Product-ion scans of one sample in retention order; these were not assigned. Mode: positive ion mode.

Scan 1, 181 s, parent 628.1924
strong (>30%): 371.102 355.067 628.201
medium (5-30%): 445.116 281.048 223.063 266.999 341.016 415.253 611.189 445.148 593.156 593.470 297.082 568.375 133.083 611.478
weak (<5%): 281.258

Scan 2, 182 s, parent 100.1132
strong (>30%): 55.057 83.087 100.113

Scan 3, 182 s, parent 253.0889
strong (>30%): 195.037 116.969 59.063
medium (5-30%): 253.089
weak (<5%): 134.979

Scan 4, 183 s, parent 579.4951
strong (>30%): 579.494 561.483
medium (5-30%): 543.492
weak (<5%): 59.063 195.035 171.104 543.459 525.468 279.230 281.241 415.382 519.342 125.097 161.138 263.238 445.345

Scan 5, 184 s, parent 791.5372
strong (>30%): 195.037 791.536
medium (5-30%): 597.452 116.968

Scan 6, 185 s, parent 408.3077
strong (>30%): 250.177 408.305 221.176 149.023 266.173 362.304 406.294
medium (5-30%): 391.289 81.021 206.152 236.167 178.121 195.124 164.105 222.184 150.091 136.073 94.026

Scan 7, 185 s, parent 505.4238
strong (>30%): 505.419 487.421
medium (5-30%): 195.034 469.410 487.368
weak (<5%): 359.357 311.340 199.135 59.065 445.355 441.409

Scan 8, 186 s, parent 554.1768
strong (>30%): 371.102 355.069
medium (5-30%): 223.063 281.051 266.999 554.171 207.031 297.084
weak (<5%): 519.146

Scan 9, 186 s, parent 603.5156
strong (>30%): 323.275 435.170 543.376
medium (5-30%): 409.302 222.182 585.496 59.063 217.017 408.312 221.171 251.177 195.033 250.178 267.168 323.311 322.250 363.306 585.456

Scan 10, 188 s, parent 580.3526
strong (>30%): 195.035
medium (5-30%): 580.353 116.969 562.497

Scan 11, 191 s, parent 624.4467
strong (>30%): 431.387 624.442 165.091
medium (5-30%): 607.419

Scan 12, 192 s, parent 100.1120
strong (>30%): 55.057 83.087 100.114
weak (<5%): 53.043

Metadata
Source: Homo sapiens
Clinical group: healthy control
Material: fasted plasma
Method: positive mode QTOF
Project: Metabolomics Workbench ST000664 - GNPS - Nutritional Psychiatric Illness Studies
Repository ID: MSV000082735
